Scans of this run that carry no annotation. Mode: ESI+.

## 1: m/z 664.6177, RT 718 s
{"MZ": [123.1169,125.0722,132.1003,163.1094,252.2670,253.2692,264.2672,265.2728,278.2901,282.2758,283.2811,291.2355,318.3053,327.3483,388.3368,536.5739,616.6031,661.5589,662.4407,662.6171,662.6340,662.7493], "h": [124,124,143,128,349,166,1000,281,172,218,240,194,141,144,132,192,143,139,252,179,210,223]}

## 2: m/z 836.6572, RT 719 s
{"MZ": [83.9777,89.1107,111.0016,184.0736,185.0800,227.2042,228.1971,264.2662,305.9751,335.2642,405.3308,451.3584,510.5558,582.6061,619.4484,640.5826,778.5852,822.6790,833.6945,834.6067,834.7078,836.6605], "h": [98,116,102,1000,89,114,96,117,88,89,91,93,96,88,88,99,91,106,126,89,98,717]}

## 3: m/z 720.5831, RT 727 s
{"MZ": [70.0101,82.0704,95.0865,101.0605,132.1000,184.0729,185.0758,264.2777,265.2557,305.2555,431.3436,440.6908,482.5237,548.7445,577.5225,578.5194,630.3249,717.5698,717.6995,718.6624,718.8028,720.5745], "h": [58,56,53,49,53,1000,90,58,60,52,68,70,49,51,155,103,49,81,54,51,57,86]}

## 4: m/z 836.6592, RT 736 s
{"MZ": [86.0950,146.9835,174.9020,184.0737,185.0772,206.1237,217.1404,223.1481,303.1624,311.2995,337.2808,371.1127,397.2959,419.2318,490.3789,494.3884,536.5773,579.5464,631.5603,781.5888,832.7283,836.6556], "h": [61,69,69,636,124,73,75,62,64,69,69,61,83,75,67,65,61,62,80,69,61,1000]}

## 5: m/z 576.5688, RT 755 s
{"MZ": [89.0601,98.0699,125.0743,150.0964,195.1241,218.1694,264.2679,264.3041,265.2658,284.2994,287.2311,298.2329,396.4796,402.4589,405.2151,441.2803,480.5107,485.3116,536.5760,537.5776,537.7238,573.4871], "h": [113,108,94,103,93,111,204,100,147,156,96,100,108,96,100,103,168,93,1000,387,99,131]}

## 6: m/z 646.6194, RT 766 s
{"MZ": [78.0353,110.0608,124.0848,139.0942,165.1083,165.1580,223.0943,243.1358,252.2690,262.2560,264.2677,265.2644,280.2632,281.3057,282.2794,285.2234,343.2643,367.1364,480.5097,536.5734,643.5285,644.6110], "h": [121,85,73,93,174,75,76,81,99,132,1000,80,80,83,254,97,75,73,95,142,78,81]}

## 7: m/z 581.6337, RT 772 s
{"MZ": [46.9278,101.0769,155.0102,174.8180,175.1493,177.0803,205.1973,238.2176,254.2788,282.3125,283.3149,415.3987,510.5636,520.5769,534.4754,536.5760,536.6835,537.5778,537.7248,561.8857,578.4171,579.4167], "h": [147,175,144,144,160,154,162,162,270,380,170,157,160,170,152,1000,162,670,186,154,149,183]}

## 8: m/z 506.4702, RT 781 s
{"MZ": [137.0922,172.0530,191.0689,254.2506,254.2827,255.8411,256.2656,257.2687,258.2759,268.3164,282.3177,286.3114,297.2857,308.6652,345.7913,385.0721,421.7901,463.3117,466.5036,492.5500,504.5150,506.4707], "h": [247,243,268,302,762,315,251,289,451,243,541,438,294,277,272,281,251,302,281,962,719,1000]}

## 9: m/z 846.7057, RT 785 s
{"MZ": [87.0456,143.1202,183.1706,184.0739,282.2831,290.2307,293.2456,295.2267,300.2875,314.3070,537.4844,605.5323,631.6209,647.5504,648.6318,661.6130,666.6392,667.6368,684.6465,685.6480,686.6511,780.5549], "h": [86,113,102,1000,198,94,90,92,148,105,124,118,109,129,109,125,317,182,381,198,96,128]}

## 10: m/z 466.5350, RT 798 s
{"MZ": [86.0988,108.0810,113.0744,124.9990,139.0852,154.0292,180.0500,184.0734,184.1011,191.0961,195.9361,200.0449,206.0469,215.0192,242.0242,243.9926,251.9809,253.1118,271.8553,271.9832,285.0126,466.5381], "h": [123,141,153,127,147,127,133,579,147,157,143,131,133,127,141,127,135,123,153,133,117,1000]}

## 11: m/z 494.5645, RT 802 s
{"MZ": [123.0728,124.0870,135.0634,180.8936,182.1684,184.0756,184.1106,213.0413,242.2874,264.1556,285.0657,288.1111,292.9699,351.1092,369.7923,397.8781,421.3137,436.7905,441.8109,460.8214,472.7863,494.5646], "h": [156,121,126,121,121,231,117,133,121,126,121,140,128,146,126,158,174,130,121,133,135,1000]}

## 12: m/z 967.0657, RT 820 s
{"MZ": [127.1414,176.0420,245.0520,248.9007,249.8549,265.0188,282.8883,282.9418,298.9199,313.9368,323.9154,378.9342,674.5541,703.3165,741.6762,744.1631,767.7344,795.6100,922.0089,922.1948,923.0239,924.0129], "h": [84,55,64,70,52,76,75,69,53,58,57,62,62,67,81,56,61,65,1000,52,301,167]}

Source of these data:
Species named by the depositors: Pseudomonas aeruginosa group
Instrument: maXis
Setting: pH 6
Material: sputum culture in artificial CF medium
Health: cystic fibrosis
Title: WinCF pH Experiments
